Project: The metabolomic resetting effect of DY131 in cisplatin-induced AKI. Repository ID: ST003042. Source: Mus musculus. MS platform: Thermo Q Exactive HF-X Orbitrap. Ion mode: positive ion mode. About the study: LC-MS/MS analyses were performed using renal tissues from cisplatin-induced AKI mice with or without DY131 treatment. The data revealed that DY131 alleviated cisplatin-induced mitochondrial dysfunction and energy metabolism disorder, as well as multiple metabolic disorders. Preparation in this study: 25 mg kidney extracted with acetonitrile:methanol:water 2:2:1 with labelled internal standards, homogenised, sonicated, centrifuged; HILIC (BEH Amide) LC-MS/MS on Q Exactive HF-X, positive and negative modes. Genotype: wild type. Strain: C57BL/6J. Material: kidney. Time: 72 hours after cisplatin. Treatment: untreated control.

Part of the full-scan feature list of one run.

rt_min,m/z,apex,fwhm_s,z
1.97,781.6,6.8e5,24,-
1.99,764.5,1.7e6,72,1
1.99,770.6,3.9e5,32,-
2.14,740.5,2.1e6,45,1
2.14,244.3,5.0e5,4,-
2.15,787.6,1.7e6,46,1
2.15,756.6,1.0e6,29,-
2.15,84.1,3.7e5,40,-
2.24,758.6,1.6e7,48,1
2.24,760.6,7.8e6,42,-
2.24,757.6,4.9e5,28,-
2.24,746.6,4.8e5,44,1
2.27,744.6,4.3e5,53,-
2.32,761.6,3.2e6,50,1
2.32,733.6,7.8e5,34,-
2.32,742.5,5.1e5,48,-
2.32,177.1,3.8e5,4,-
2.36,732.6,1.6e6,35,-
2.42,101.1,4.5e5,64,-
2.47,734.6,9.9e6,29,1
2.47,706.5,5.1e5,24,1
2.49,87.1,6.7e5,34,-
2.49,716.5,3.7e5,30,-
2.50,122.1,7.4e5,55,-
2.53,84.1,3.6e5,28,-
2.56,181.0,7.7e5,25,-
2.56,137.0,6.9e5,8,-
2.56,285.1,3.6e5,34,-
2.58,204.1,7.9e5,12,1
2.58,191.1,7.1e5,5,1
2.58,97.0,3.9e5,31,-
2.64,170.1,7.1e5,9,-
2.64,222.1,3.7e5,22,-
2.65,864.6,9.8e5,5,1
2.65,878.6,7.5e5,5,1
2.67,816.6,1.1e7,6,1
2.67,854.6,2.7e6,5,1
2.68,814.6,3.5e6,5,1
2.68,102.1,4.1e5,37,-
2.70,774.5,6.8e6,6,1
2.70,776.6,2.6e6,6,1
2.70,860.6,4.3e5,5,1
2.71,818.6,1.5e7,6,1
2.71,772.5,3.0e6,6,1
2.71,750.5,2.1e6,6,1
2.71,752.6,1.5e6,7,1
2.71,858.6,5.6e5,6,-
2.73,834.6,1.7e7,5,1
2.73,832.6,1.1e7,5,1
2.73,748.5,5.1e6,7,1
2.74,830.6,8.2e6,6,1
2.76,792.6,8.5e7,6,1
2.76,810.6,2.4e7,6,1
2.76,724.5,3.6e6,7,1
2.77,806.6,1.7e8,5,1
2.77,804.5,3.2e6,5,-
2.79,790.6,4.2e6,11,1
2.79,778.6,2.4e6,7,1
2.80,782.6,1.0e8,5,1
2.80,812.6,4.0e6,8,1
2.82,768.6,1.9e7,4,1
2.82,766.5,1.0e7,4,1
2.82,780.5,9.5e6,5,1
2.82,627.5,1.3e6,4,1
2.82,625.5,8.5e5,4,-
2.82,838.6,7.0e5,10,-
2.83,786.6,2.7e7,5,1
2.83,764.5,9.9e6,5,1
2.83,623.5,5.3e5,4,-
2.83,822.6,4.2e5,5,-
2.85,740.5,1.2e7,5,1
2.85,738.5,1.4e6,4,-
2.85,772.6,1.2e6,4,1
2.85,599.5,1.1e6,4,1
2.85,147.0,4.2e5,13,-
2.86,756.6,5.9e6,5,1
2.86,746.6,2.9e6,5,1
2.86,774.6,5.3e5,4,-
2.88,758.6,1.2e8,4,1
2.88,760.6,5.6e7,5,1
2.88,184.1,1.6e6,14,-
2.89,744.6,2.9e6,7,1
2.91,734.6,7.8e7,4,1
2.91,732.6,1.2e7,4,1
2.91,730.5,2.0e6,5,-
2.92,716.5,3.4e6,4,1
2.92,720.6,2.5e6,5,1
2.92,718.5,1.3e6,6,-
2.92,748.6,4.2e5,4,-
2.92,575.5,4.0e5,4,-
2.94,706.5,5.5e6,4,1
2.94,704.5,6.7e5,4,1
2.94,692.6,5.9e5,4,-
2.95,257.1,9.8e5,5,1
2.97,108.1,5.6e5,11,-
2.98,181.0,2.4e6,10,1
2.98,222.1,9.8e5,8,1
2.98,165.1,7.1e5,7,1
2.98,101.1,4.8e5,22,-
3.00,87.1,5.5e5,21,-
